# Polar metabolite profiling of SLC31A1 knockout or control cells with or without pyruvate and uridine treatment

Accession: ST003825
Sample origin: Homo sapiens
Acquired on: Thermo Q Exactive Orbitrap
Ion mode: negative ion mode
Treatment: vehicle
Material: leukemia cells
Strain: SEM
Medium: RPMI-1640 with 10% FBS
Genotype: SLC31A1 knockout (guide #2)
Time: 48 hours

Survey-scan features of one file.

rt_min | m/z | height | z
9.90 | 640.027 | 1.8e5 | -
9.91 | 420.072 | 1.3e6 | -
9.91 | 245.972 | 1.2e6 | -
9.91 | 384.051 | 9.0e5 | -
9.91 | 130.999 | 6.1e5 | -
9.91 | 191.011 | 4.8e5 | -
9.91 | 228.052 | 4.1e5 | -
9.91 | 191.013 | 2.4e5 | -
9.91 | 174.013 | 2.0e5 | -
9.91 | 461.025 | 2.0e5 | -
9.91 | 331.031 | 1.5e5 | -
9.91 | 137.024 | 1.5e5 | -
9.91 | 140.983 | 1.4e5 | -
9.91 | 454.092 | 1.3e5 | -
9.91 | 318.095 | 1.1e5 | -
9.91 | 100.988 | 9.3e4 | -
9.91 | 513.091 | 8.3e4 | -
9.91 | 379.966 | 8.3e4 | -
9.91 | 309.082 | 8.0e4 | -
9.93 | 428.058 | 1.1e6 | -
9.93 | 578.961 | 4.0e5 | 1
9.93 | 321.065 | 9.0e4 | -
9.93 | 454.572 | 7.8e4 | -
9.93 | 257.982 | 6.8e5 | 1
9.93 | 147.024 | 3.2e5 | -
9.93 | 559.097 | 1.6e5 | 1
9.93 | 145.051 | 1.6e5 | -
9.93 | 232.055 | 1.4e5 | -
9.93 | 361.040 | 1.3e5 | -
9.93 | 387.058 | 1.2e5 | -
9.93 | 368.009 | 1.1e5 | -
9.93 | 397.044 | 9.8e4 | -
9.93 | 448.005 | 9.3e4 | -
9.93 | 483.080 | 9.2e4 | -
9.93 | 583.117 | 8.9e4 | -
9.93 | 319.067 | 8.6e4 | -
9.93 | 350.976 | 8.0e4 | -
9.95 | 361.019 | 1.4e5 | -
9.95 | 541.085 | 8.9e4 | -
9.96 | 302.534 | 5.9e5 | -
9.96 | 258.039 | 1.5e5 | -
9.96 | 249.025 | 1.4e5 | -
9.98 | 231.051 | 1.5e6 | -
9.98 | 424.043 | 1.2e6 | -
9.98 | 440.999 | 3.7e5 | 1
9.98 | 608.080 | 1.5e5 | 1
9.98 | 233.011 | 1.5e5 | -
9.98 | 285.025 | 1.4e5 | -
9.98 | 154.003 | 1.4e5 | -
9.98 | 362.042 | 1.3e5 | -
9.98 | 400.046 | 1.3e5 | -
9.98 | 549.094 | 1.2e5 | -
9.98 | 233.030 | 1.1e5 | -
9.98 | 433.062 | 1.0e5 | -
9.98 | 459.008 | 9.7e4 | 1
9.98 | 422.990 | 9.5e4 | -
9.98 | 600.119 | 8.7e4 | -
9.98 | 208.986 | 8.1e4 | -
10.00 | 417.053 | 7.8e5 | 1
10.01 | 320.063 | 4.4e5 | -
10.01 | 634.048 | 3.8e5 | -
10.01 | 479.085 | 2.2e5 | -
10.01 | 421.024 | 1.5e5 | -
10.01 | 377.035 | 1.5e5 | -
10.01 | 613.144 | 1.4e5 | 1
10.01 | 755.080 | 1.4e5 | -
10.01 | 170.010 | 1.1e5 | -
10.01 | 284.041 | 9.2e4 | -
10.01 | 582.109 | 9.2e4 | -
10.01 | 120.999 | 9.1e4 | -
10.03 | 257.982 | 6.3e5 | -
10.03 | 602.988 | 1.2e5 | -
10.03 | 259.986 | 1.1e5 | -
10.03 | 201.004 | 1.0e6 | 1
10.03 | 406.032 | 9.6e5 | -
10.03 | 399.042 | 7.5e5 | -
10.03 | 408.031 | 5.3e5 | -
10.03 | 426.041 | 4.6e5 | -
10.03 | 197.996 | 1.7e5 | -
10.03 | 283.067 | 1.3e5 | -
10.03 | 161.036 | 1.2e5 | -
10.03 | 114.020 | 1.1e5 | -
10.03 | 223.025 | 1.1e5 | -
10.03 | 656.024 | 1.1e5 | -
10.03 | 531.050 | 9.9e4 | -
10.03 | 144.030 | 9.0e4 | -
10.03 | 266.060 | 8.7e4 | -
10.03 | 242.031 | 7.7e4 | -
10.05 | 342.077 | 3.9e5 | 1
10.06 | 437.019 | 6.2e5 | 1
10.06 | 197.978 | 1.8e5 | -
10.06 | 142.015 | 1.5e5 | -
10.06 | 189.021 | 1.4e5 | -
10.06 | 151.051 | 1.4e5 | -
10.06 | 598.104 | 1.3e5 | -
10.06 | 177.997 | 8.6e4 | -
10.06 | 452.993 | 8.0e4 | -
10.06 | 166.054 | 7.8e4 | -
10.08 | 118.998 | 3.3e5 | -
10.08 | 193.008 | 1.8e5 | -
